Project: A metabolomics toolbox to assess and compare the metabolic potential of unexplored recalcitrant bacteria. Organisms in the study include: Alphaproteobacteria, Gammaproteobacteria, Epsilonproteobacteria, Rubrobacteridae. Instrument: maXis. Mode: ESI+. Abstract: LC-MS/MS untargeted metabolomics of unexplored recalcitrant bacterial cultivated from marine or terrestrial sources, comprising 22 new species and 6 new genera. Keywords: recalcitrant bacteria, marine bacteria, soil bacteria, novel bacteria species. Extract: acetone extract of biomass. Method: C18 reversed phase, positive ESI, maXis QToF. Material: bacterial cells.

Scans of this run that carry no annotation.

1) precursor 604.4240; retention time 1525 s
strong (> 25 %) | 604.424
weak (≤ 25 %) | 603.409

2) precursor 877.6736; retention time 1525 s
strong (> 25 %) | 877.674
weak (≤ 25 %) | 809.667	810.670	811.672

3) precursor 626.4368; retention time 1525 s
strong (> 25 %) | 626.437

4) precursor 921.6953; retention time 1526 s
strong (> 25 %) | 921.700
weak (≤ 25 %) | 639.445

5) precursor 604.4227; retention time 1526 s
strong (> 25 %) | 604.424
weak (≤ 25 %) | 265.964	309.281

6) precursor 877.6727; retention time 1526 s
strong (> 25 %) | 877.675
weak (≤ 25 %) | 809.668	810.670	811.668

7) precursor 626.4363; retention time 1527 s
strong (> 25 %) | 626.438
weak (≤ 25 %) | 309.281

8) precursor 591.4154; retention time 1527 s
strong (> 25 %) | 591.416
weak (≤ 25 %) | 195.123	589.430

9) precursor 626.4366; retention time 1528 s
strong (> 25 %) | 626.437
weak (≤ 25 %) | 309.279	310.284

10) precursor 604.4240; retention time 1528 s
strong (> 25 %) | 604.423
weak (≤ 25 %) | 309.281

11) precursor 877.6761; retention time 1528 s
strong (> 25 %) | 877.673
weak (≤ 25 %) | 809.667	810.667

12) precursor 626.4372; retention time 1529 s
strong (> 25 %) | 626.437
weak (≤ 25 %) | 309.280	310.283

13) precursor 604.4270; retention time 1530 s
strong (> 25 %) | 604.424
weak (≤ 25 %) | 309.281

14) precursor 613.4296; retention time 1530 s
strong (> 25 %) | 613.428	613.929

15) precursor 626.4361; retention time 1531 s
strong (> 25 %) | 626.437
weak (≤ 25 %) | 309.280	310.283

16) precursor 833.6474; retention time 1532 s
strong (> 25 %) | 833.648

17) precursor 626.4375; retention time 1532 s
strong (> 25 %) | 626.437
weak (≤ 25 %) | 309.280	310.283

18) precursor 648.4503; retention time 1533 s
strong (> 25 %) | 648.449
weak (≤ 25 %) | 309.278	310.284	613.430	613.930

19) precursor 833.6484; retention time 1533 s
strong (> 25 %) | 833.648

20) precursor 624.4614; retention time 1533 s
strong (> 25 %) | 309.279
weak (≤ 25 %) | 69.070	265.253	310.283	622.026

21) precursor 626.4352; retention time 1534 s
strong (> 25 %) | 626.437
weak (≤ 25 %) | 309.279	310.282

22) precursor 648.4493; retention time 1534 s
strong (> 25 %) | 648.450
weak (≤ 25 %) | 309.279	310.283	613.430	613.931

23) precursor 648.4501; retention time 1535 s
strong (> 25 %) | 648.450
weak (≤ 25 %) | 309.280	310.282	613.430

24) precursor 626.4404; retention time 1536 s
strong (> 25 %) | 626.436
weak (≤ 25 %) | 309.279	310.282

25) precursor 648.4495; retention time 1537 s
strong (> 25 %) | 648.450
weak (≤ 25 %) | 265.254	309.280	310.283

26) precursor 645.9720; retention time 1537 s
strong (> 25 %) | 309.279
weak (≤ 25 %) | 67.054	69.070	81.070	83.086	95.086	109.100	121.102	135.116	265.253	310.283	311.287

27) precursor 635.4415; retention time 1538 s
strong (> 25 %) | 635.442
weak (≤ 25 %) | 226.951	283.263	309.279	633.455

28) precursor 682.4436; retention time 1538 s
strong (> 25 %) | 648.450	648.951	649.454
weak (≤ 25 %) | 613.428	649.955

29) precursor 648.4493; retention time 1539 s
strong (> 25 %) | 648.449
weak (≤ 25 %) | 309.280	310.283

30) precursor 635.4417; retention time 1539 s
strong (> 25 %) | 635.442
weak (≤ 25 %) | 226.951	283.264	309.279	310.284	633.454

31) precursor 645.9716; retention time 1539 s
strong (> 25 %) | 309.280	310.283
weak (≤ 25 %) | 67.054	69.070	81.070	83.086	93.071	95.086	97.102	247.243	265.254	311.286

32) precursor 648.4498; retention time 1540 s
strong (> 25 %) | 648.450
weak (≤ 25 %) | 309.280	310.283

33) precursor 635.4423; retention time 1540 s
strong (> 25 %) | 635.442
weak (≤ 25 %) | 226.952	283.264	309.280	633.456

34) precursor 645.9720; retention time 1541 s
strong (> 25 %) | 309.279
weak (≤ 25 %) | 67.054	69.070	81.070	83.085	93.070	95.086	97.101	109.101	135.117	247.241	265.253	310.283	311.285

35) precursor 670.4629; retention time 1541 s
strong (> 25 %) | 670.463
weak (≤ 25 %) | 309.280	635.443	635.944	636.442

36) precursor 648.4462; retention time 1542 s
strong (> 25 %) | 648.449
weak (≤ 25 %) | 309.279	310.283

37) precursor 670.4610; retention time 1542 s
strong (> 25 %) | 670.462
weak (≤ 25 %) | 309.279	310.283	635.444	635.943	636.442

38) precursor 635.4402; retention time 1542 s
strong (> 25 %) | 635.441
weak (≤ 25 %) | 226.951	283.263	309.279	633.456

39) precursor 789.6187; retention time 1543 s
strong (> 25 %) | 789.620

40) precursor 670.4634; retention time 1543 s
strong (> 25 %) | 670.463
weak (≤ 25 %) | 309.280	310.283	635.443	635.942	636.443
